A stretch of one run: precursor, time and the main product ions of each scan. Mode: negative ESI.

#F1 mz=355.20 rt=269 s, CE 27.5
161.91;197 193.10;46 237.20;22 311.16;999 312.33;22

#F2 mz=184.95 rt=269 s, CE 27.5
69.03;153 87.15;74 89.01;795 97.02;52 112.02;63 114.99;116 122.99;46 139.98;37 140.92;793 141.52;34 152.81;109 155.07;91 155.92;36 165.88;287 167.02;999 170.18;66 176.11;60 185.03;724

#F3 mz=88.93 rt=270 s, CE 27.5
88.91;999

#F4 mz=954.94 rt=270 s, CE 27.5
892.35;27 922.42;95 924.36;78 928.82;246 930.83;26 931.71;124 933.95;231 936.58;99 937.43;999 938.22;161

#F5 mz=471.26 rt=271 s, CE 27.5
195.15;60 261.17;22 332.60;26 385.19;22 396.20;135 396.99;28 408.34;26 426.23;111 427.11;26 427.87;22 428.49;27 432.17;21 448.07;41 452.57;98 453.37;999 454.39;102

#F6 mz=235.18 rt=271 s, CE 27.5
78.85;999 96.83;20 138.13;22 190.98;110 192.06;36 193.98;33 204.19;39 205.99;32 217.08;57 219.38;35 220.09;231

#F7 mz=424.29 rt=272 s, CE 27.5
127.91;216 154.00;23 295.15;551 296.24;144 355.21;76 379.22;431 380.18;290 381.30;60 406.22;999 407.37;195

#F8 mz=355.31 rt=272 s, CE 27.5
189.06;143 203.05;152 227.09;185 229.13;167 257.28;124 269.10;161 277.26;142 281.06;248 283.24;201 305.23;217 307.32;670 308.45;206 309.16;999 310.42;324 311.23;923 312.19;268 337.13;948 338.18;220

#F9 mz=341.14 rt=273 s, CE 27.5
223.16;999 241.12;38 267.22;24 297.17;194 298.24;176 323.11;48

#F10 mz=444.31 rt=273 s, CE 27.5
127.93;229 146.00;393 181.00;83 225.12;152 271.28;142 314.23;268 315.29;284 338.65;75 368.34;84 382.07;175 385.19;272 399.26;73 400.31;960 401.43;250 422.79;97 425.20;68 426.27;999 427.29;319

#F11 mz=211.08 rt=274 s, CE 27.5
148.06;26 153.97;999 167.03;532

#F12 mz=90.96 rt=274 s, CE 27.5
59.00;20 70.89;53 88.98;31 90.95;999

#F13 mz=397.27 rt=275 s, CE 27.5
168.19;144 199.18;126 288.12;138 317.49;157 324.33;128 329.02;350 333.24;153 335.21;236 339.27;130 352.20;407 353.14;999 353.96;388 354.56;156 375.27;279 378.41;330 379.06;180 380.14;299 382.01;179

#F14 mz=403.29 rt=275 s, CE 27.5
143.01;100 161.15;111 179.05;165 223.12;999 224.16;129 301.15;58 329.15;99 331.01;108 334.70;80 340.51;100 341.27;68 358.26;167 359.11;65 360.14;83 372.52;60 384.11;131 385.22;378 402.99;80

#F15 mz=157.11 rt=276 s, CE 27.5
113.04;11 138.95;7 157.02;999

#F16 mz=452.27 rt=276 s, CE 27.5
137.01;25 154.00;999 297.21;301 433.16;20

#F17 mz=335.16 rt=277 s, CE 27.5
100.89;53 153.10;40 187.12;112 255.35;49 257.12;112 272.35;73 273.32;167 275.25;299 288.20;43 290.47;107 291.21;145 292.28;61 294.98;999 306.13;36 312.35;37 316.07;168 317.22;300 318.40;38

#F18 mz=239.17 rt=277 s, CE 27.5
83.05;34 111.03;37 128.96;652 137.08;26 155.17;29 177.08;22 195.04;79 221.08;999 222.10;25 222.98;22

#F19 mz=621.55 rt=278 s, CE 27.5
305.07;23 487.53;28 535.38;999 536.40;355 559.47;741 560.46;185 576.39;32 577.49;21 578.47;23 602.08;21 603.39;564 604.42;214

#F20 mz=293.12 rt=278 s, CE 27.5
221.13;388 236.08;999

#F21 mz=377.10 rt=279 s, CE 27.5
293.16;55 315.00;999 358.83;99 360.16;37

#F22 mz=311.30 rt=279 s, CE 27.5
249.18;999 250.27;170 293.24;473 294.23;74

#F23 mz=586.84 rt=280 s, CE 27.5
291.07;999 292.08;822 293.11;376 333.12;117 423.42;83 485.43;67 498.46;58 499.22;93 529.90;140 542.24;175 543.24;68 545.96;174 556.01;64 566.63;135 567.31;130 568.24;227 569.17;210 570.15;81

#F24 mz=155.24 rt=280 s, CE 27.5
71.00;13 85.04;8 98.98;5 102.08;2 110.95;89 111.97;8 113.91;3 116.12;4 124.89;6 126.53;16 127.22;38 127.98;19 135.92;14 136.94;52 138.12;2 140.86;13 146.07;15 155.24;999

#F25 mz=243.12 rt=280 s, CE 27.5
125.00;999 169.04;205

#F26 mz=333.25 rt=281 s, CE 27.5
203.06;45 205.10;97 217.17;31 259.20;37 276.06;26 283.23;42 285.10;539 286.24;124 287.22;999 288.17;194 289.12;31 314.21;48 315.21;84

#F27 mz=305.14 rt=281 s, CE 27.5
249.08;33 250.08;38 251.06;31 261.18;42 263.05;46 277.10;999 278.11;174

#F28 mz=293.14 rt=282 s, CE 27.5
193.05;478 221.13;419 236.04;999 249.17;365

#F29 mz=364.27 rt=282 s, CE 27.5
246.20;999 247.26;124 264.30;35 290.18;139 291.21;22 320.20;997 321.32;138

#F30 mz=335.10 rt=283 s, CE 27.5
271.22;44 273.17;999 274.30;134 291.20;229 292.28;37 294.93;83 299.17;63 317.23;756 318.27;92

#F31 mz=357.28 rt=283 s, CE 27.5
295.20;24 297.26;38 311.34;25 312.66;27 313.57;316 314.22;999 315.30;80 339.20;207 340.26;30

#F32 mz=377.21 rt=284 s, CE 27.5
297.27;999 298.35;200 315.06;27

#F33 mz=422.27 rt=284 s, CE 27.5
123.96;350 150.80;46 202.92;167 217.11;31 228.97;38 231.99;270 256.01;354 257.08;79 279.29;40 314.27;37 316.09;999 317.11;122 377.20;31 378.30;36 379.47;28 403.21;41 404.33;51 405.20;67

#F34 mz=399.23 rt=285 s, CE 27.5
189.41;140 245.32;112 248.12;113 250.03;112 293.21;167 294.93;999 311.10;152 341.10;123 352.27;232 353.30;256 354.45;407 355.19;429 357.04;127 367.17;302 372.16;123 381.07;587 382.28;554 384.15;146

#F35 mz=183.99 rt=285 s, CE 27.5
68.88;115 89.00;578 96.88;57 100.95;253 108.88;129 112.97;105 121.04;73 124.98;65 139.06;999 140.01;86 141.25;81 147.31;60 150.50;64 152.19;73 153.07;190 154.17;65 155.04;97 164.95;901

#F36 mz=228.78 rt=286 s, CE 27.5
141.27;22 166.98;24 168.04;23 181.99;32 184.28;101 184.90;492 188.91;999 210.08;43 211.08;113

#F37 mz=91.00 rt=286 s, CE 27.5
58.92;40 71.01;42 88.98;25 90.92;999

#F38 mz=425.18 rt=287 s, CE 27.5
381.21;999 382.20;237

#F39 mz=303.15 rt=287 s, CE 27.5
231.12;999 259.21;129

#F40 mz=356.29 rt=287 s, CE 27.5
161.95;999 219.09;34 238.15;31 263.15;179 264.24;49 276.13;33 282.22;70 283.22;33 293.10;31 311.10;189 312.01;48 312.91;57 314.23;35 319.35;30 323.19;38 337.07;101 338.27;135 339.31;55

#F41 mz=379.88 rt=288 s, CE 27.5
335.05;21 347.98;999

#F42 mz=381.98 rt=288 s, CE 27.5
348.17;39 349.01;326 349.98;999

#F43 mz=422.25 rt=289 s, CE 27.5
124.01;265 150.89;27 203.02;79 230.80;23 232.16;165 256.10;250 257.06;38 316.08;999 317.17;180 378.23;20 406.23;43

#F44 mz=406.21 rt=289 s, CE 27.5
288.22;378 306.27;43 332.16;230 362.24;999 363.23;79

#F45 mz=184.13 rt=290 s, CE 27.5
69.02;98 88.94;682 100.85;106 108.08;57 109.02;83 112.87;47 121.15;65 139.01;999 140.04;171 140.90;168 150.60;60 151.26;56 152.88;202 155.07;58 165.05;489 166.06;116 167.15;115 183.99;70

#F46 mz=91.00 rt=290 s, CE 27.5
58.87;35 71.02;46 88.92;44 90.95;999

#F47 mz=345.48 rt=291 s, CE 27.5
271.24;45 280.41;516 281.43;999 282.46;619 283.43;72 301.37;24 313.29;33 324.42;152 325.47;351 326.46;193 327.52;44

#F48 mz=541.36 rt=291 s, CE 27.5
361.37;63 379.27;999 380.39;172 451.46;64 461.39;34 496.27;94 497.26;132 501.16;45 506.42;63 508.07;186 509.04;84 512.56;39 519.38;41 522.23;76 523.27;46 524.40;97 525.96;41 530.18;37

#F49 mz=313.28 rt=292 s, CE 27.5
251.19;999 252.24;148 295.26;482 296.26;78

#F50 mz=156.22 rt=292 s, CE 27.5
57.99;17 70.97;52 84.96;7 96.88;11 99.10;11 111.11;106 112.97;89 114.01;7 114.99;12 124.97;47 127.01;56 128.08;21 137.09;67 137.79;11 138.89;13 141.00;18 147.39;35 156.25;999

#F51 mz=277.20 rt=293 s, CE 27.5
205.17;526 206.26;56 221.08;73 233.19;999 234.19;117 259.17;26

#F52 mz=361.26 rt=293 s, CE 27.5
297.28;23 299.18;999 300.33;206 317.25;238 318.41;55 325.14;38 343.25;427 344.24;105

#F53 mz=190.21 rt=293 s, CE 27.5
71.10;1 128.97;1 161.15;1 170.13;2 190.27;999

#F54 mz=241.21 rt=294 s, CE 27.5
83.03;29 85.02;24 111.00;78 128.93;999 195.10;43 197.19;48 221.10;41 223.10;778 224.09;29

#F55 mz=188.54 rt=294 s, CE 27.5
62.08;36 84.59;60 145.00;66 163.08;51 168.10;291 169.11;999 170.34;108

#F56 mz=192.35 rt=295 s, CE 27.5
171.13;52 192.23;999

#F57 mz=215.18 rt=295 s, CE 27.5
169.08;284 170.03;46 171.14;41 179.09;66 195.11;55 197.06;999 198.05;114

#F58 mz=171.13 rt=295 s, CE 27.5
127.02;17 152.97;12 171.02;999

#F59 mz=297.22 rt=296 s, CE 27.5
96.99;23 133.07;23 151.01;999 179.10;29 225.09;422 241.21;35 253.17;29 269.06;28

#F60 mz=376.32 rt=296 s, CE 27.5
233.16;107 234.08;129 298.32;94 301.16;409 310.93;149 313.21;122 314.14;432 331.25;275 332.22;147 333.37;89 343.14;999 344.21;339 345.32;83 357.43;207 358.35;753 359.31;180 360.27;453 361.00;133

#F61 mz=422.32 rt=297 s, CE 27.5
123.99;406 151.01;50 203.01;209 228.95;42 232.03;217 233.07;40 256.01;293 257.13;42 314.35;43 316.15;999 317.24;125 377.25;53 390.09;58 392.39;39 394.34;34 403.33;37 404.18;52 405.12;55

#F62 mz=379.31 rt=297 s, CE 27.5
154.00;253 233.96;243 260.15;164 298.11;243 304.08;430 306.29;238 308.59;302 333.12;192 334.29;854 335.15;999 336.10;240 342.38;166 343.08;391 347.08;326 360.57;431 361.37;440 362.22;294 377.52;192

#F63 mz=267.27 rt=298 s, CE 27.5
85.04;34 157.01;519 158.00;36 167.02;54 169.11;69 179.11;556 180.23;61 181.12;169 195.21;82 204.98;195 209.04;49 221.38;34 222.09;104 223.13;878 224.23;104 247.90;42 249.13;999 250.32;144

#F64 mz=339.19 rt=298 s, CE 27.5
182.96;34 209.12;24 221.15;54 237.21;27 265.13;435 277.29;999 278.32;182 294.17;24 295.21;45 320.24;29 321.22;330 322.22;53

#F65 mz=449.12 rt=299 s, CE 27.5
243.02;206 285.21;60 355.27;65 385.18;999 386.18;195 404.16;82 405.26;33 431.21;84 432.35;35

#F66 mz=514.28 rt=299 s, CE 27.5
333.18;18 353.30;108 354.31;16 369.26;17 370.43;29 371.28;33 372.25;15 394.41;15 412.39;30 430.48;23 432.37;32 451.32;14 469.35;15 470.29;28 471.27;18 496.26;97 497.39;30 514.32;999

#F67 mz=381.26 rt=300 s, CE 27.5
154.00;952 155.14;107 156.12;71 181.21;85 301.20;69 303.89;87 308.50;159 318.08;101 319.49;200 320.36;104 336.33;126 337.31;165 338.28;135 348.00;999 349.04;178 352.34;183 363.07;665 365.56;71

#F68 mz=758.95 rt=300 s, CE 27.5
335.31;347 336.57;236 356.04;298 360.37;443 378.31;423 379.12;999 381.55;289 401.27;308 417.23;712 453.52;283 540.09;271 574.49;308 595.11;257 671.49;419 713.91;798 715.44;447 735.76;765 739.60;839

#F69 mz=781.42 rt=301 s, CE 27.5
379.27;999

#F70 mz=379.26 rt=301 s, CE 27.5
155.20;171 159.01;588 221.17;171 227.20;382 235.36;140 236.23;209 265.18;999 305.28;94 322.57;986 335.16;265

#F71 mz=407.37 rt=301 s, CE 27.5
251.26;49 289.14;119 290.29;21 325.26;74 327.32;109 328.38;27 341.25;34 343.31;720 344.36;217 345.31;999 346.41;225 353.30;141 354.30;40 363.20;25 371.30;105 372.35;21 389.39;80 390.43;24

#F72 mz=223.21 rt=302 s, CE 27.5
96.05;143 98.03;35 123.93;101 140.97;999 179.18;28 195.09;49 205.11;78 223.08;42

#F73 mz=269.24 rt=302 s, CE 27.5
155.08;49 157.00;80 169.13;457 170.15;42 171.05;135 181.06;93 195.16;23 197.12;22 209.22;199 210.09;22 221.46;24 223.10;83 224.20;21 225.23;197 226.23;38 233.18;26 251.11;999 252.16;99

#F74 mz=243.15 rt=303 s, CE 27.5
85.08;35 141.18;135 157.13;20 197.15;999 199.16;28 207.09;84 223.19;76 225.07;141

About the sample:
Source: Rattus norvegicus
MS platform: Thermo Q Exactive Orbitrap
Run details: material: brain tissue; method: negative mode, reversed phase C18-PFP; chromatography: Reversed phase; ACE Excel 2 C18-PFP (100 x 2.1mm, 2um)
Project: Cocaine administration and withdrawal
Repository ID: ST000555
